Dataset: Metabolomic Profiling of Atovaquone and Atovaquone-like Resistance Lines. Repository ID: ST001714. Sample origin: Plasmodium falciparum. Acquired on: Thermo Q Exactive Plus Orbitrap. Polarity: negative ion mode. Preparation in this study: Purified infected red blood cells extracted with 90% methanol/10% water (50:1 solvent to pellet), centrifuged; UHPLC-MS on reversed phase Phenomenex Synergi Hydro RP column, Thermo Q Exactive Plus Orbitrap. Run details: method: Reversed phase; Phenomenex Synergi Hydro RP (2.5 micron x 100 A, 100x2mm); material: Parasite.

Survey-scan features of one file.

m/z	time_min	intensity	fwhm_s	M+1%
493.400	21.33	2.1e5	7	26
531.423	21.33	2.0e5	7	-
271.228	21.33	1.7e5	7	18
547.430	21.33	1.6e5	7	30
546.434	21.33	7.7e4	7	-
587.501	21.33	7.2e4	6	36
759.666	21.33	7.0e4	7	54
567.385	21.33	4.8e4	8	-
877.771	21.34	2.3e5	5	53
654.543	21.34	1.2e5	7	38
390.248	21.34	6.8e4	7	-
313.239	21.34	5.8e4	16	-
586.517	21.35	5.5e4	8	44
510.428	21.35	5.5e4	6	33
503.424	21.35	4.6e4	7	-
346.241	21.36	8.6e4	6	18
441.406	21.36	6.4e4	7	29
425.259	21.38	7.5e4	7	26
286.239	21.39	1.5e5	14	17
373.271	21.39	8.3e4	7	23
338.271	21.39	5.8e4	9	20
354.265	21.41	2.5e5	9	20
460.290	21.42	4.7e4	9	-
841.774	21.43	7.0e4	6	56
281.249	21.44	1.9e5	11	21
379.297	21.44	6.7e4	7	23
640.528	21.44	5.2e4	7	32
469.285	21.44	5.0e4	6	26
495.379	21.45	2.4e5	6	31
474.397	21.45	2.1e5	6	-
272.223	21.45	2.0e5	6	15
455.422	21.45	1.6e5	6	26
428.313	21.45	1.2e5	6	20
509.363	21.45	1.1e5	6	29
479.384	21.45	1.0e5	8	25
827.758	21.45	8.1e4	4	51
369.276	21.45	7.9e4	8	-
517.407	21.45	7.1e4	6	-
413.304	21.50	2.6e5	7	25
459.381	21.50	4.7e4	24	28
351.222	21.51	7.0e4	6	20
359.292	21.52	8.4e4	14	-
596.574	21.55	1.3e5	12	38
382.297	21.56	1.8e5	7	26
321.211	21.56	6.7e4	6	-
485.397	21.58	6.5e4	8	24
343.297	21.58	5.2e4	14	25
484.376	21.59	1.3e5	10	30
429.370	21.65	1.3e5	10	27
373.308	21.66	4.8e4	9	-
411.324	21.67	1.1e5	8	27
327.255	21.67	9.4e4	17	21
471.381	21.69	2.9e5	9	26
339.302	21.69	1.2e5	9	-
447.336	21.69	5.7e4	8	29
546.434	21.69	5.6e4	7	-
395.248	21.69	5.1e4	6	20
523.379	21.70	2.1e5	7	29
493.400	21.70	1.9e5	7	29
531.423	21.70	1.3e5	7	-
812.537	21.70	6.5e4	57	-
839.758	21.70	6.2e4	5	54
855.789	21.71	2.5e5	5	56
877.771	21.71	1.3e5	6	57
654.543	21.71	7.5e4	9	36
835.535	21.72	1.7e5	54	-
759.666	21.72	5.4e4	7	55
395.365	21.73	2.0e5	9	25
547.430	21.73	1.1e5	8	25
749.526	21.73	1.1e5	47	-
269.249	21.73	5.3e4	21	-
355.297	21.74	2.7e5	9	22
455.422	21.76	1.1e5	7	28
568.506	21.78	2.1e5	15	36
297.244	21.81	8.3e4	7	18
469.402	21.83	2.1e5	7	29
447.345	21.85	6.8e4	7	24
441.407	21.87	6.3e4	16	27
318.244	21.89	1.7e5	7	21
326.270	21.89	5.4e4	8	19
456.390	21.90	6.5e4	15	-
430.329	21.90	6.1e4	8	21
387.323	21.92	1.5e5	13	-
579.307	21.93	1.3e5	6	32
340.250	21.93	9.7e4	8	20
555.286	21.93	9.3e4	7	35
806.445	21.93	8.9e4	7	54
578.311	21.93	6.6e4	7	-
940.729	21.95	5.1e4	5	59
526.459	21.96	2.8e5	8	31
441.370	21.96	1.6e5	16	24
313.079	21.96	8.7e4	13	-
381.349	21.96	8.0e4	8	25
299.259	21.96	5.0e4	8	21
759.503	21.96	4.8e4	29	-
469.439	21.97	1.4e5	7	32
380.281	21.97	5.3e4	14	27
758.499	21.99	8.9e4	35	-
299.202	22.00	6.6e4	7	23
341.281	22.01	6.2e4	9	24
289.219	22.02	1.3e5	7	15
309.205	22.02	7.8e4	7	17
333.227	22.02	6.1e4	6	14
311.296	22.03	7.0e4	12	21
413.303	22.06	8.1e4	10	23
395.365	22.08	1.6e5	9	28
487.412	22.08	6.2e4	16	-
462.335	22.09	8.2e4	6	25
402.313	22.09	5.3e4	7	-
443.386	22.12	1.2e5	10	28
473.396	22.12	7.3e4	9	27
433.357	22.12	6.2e4	8	26
299.271	22.12	5.1e4	9	17
453.371	22.12	4.8e4	14	28
469.402	22.13	2.1e5	8	28
452.387	22.13	9.2e4	8	26
269.249	22.13	6.9e4	11	20
357.313	22.15	1.7e5	12	24
484.376	22.17	5.4e4	20	29
297.244	22.18	6.4e4	7	20
485.433	22.19	1.0e5	10	29
328.286	22.19	5.0e4	7	16
411.360	22.23	1.2e5	8	25
337.287	22.23	1.0e5	16	21
695.313	22.24	6.1e4	7	42
471.417	22.27	8.4e4	8	28
438.360	22.29	9.6e4	9	27
314.271	22.29	6.2e4	7	19
528.475	22.30	1.5e5	9	34
526.459	22.33	2.7e5	7	31
512.480	22.33	6.4e4	8	29
299.259	22.38	5.5e4	8	19
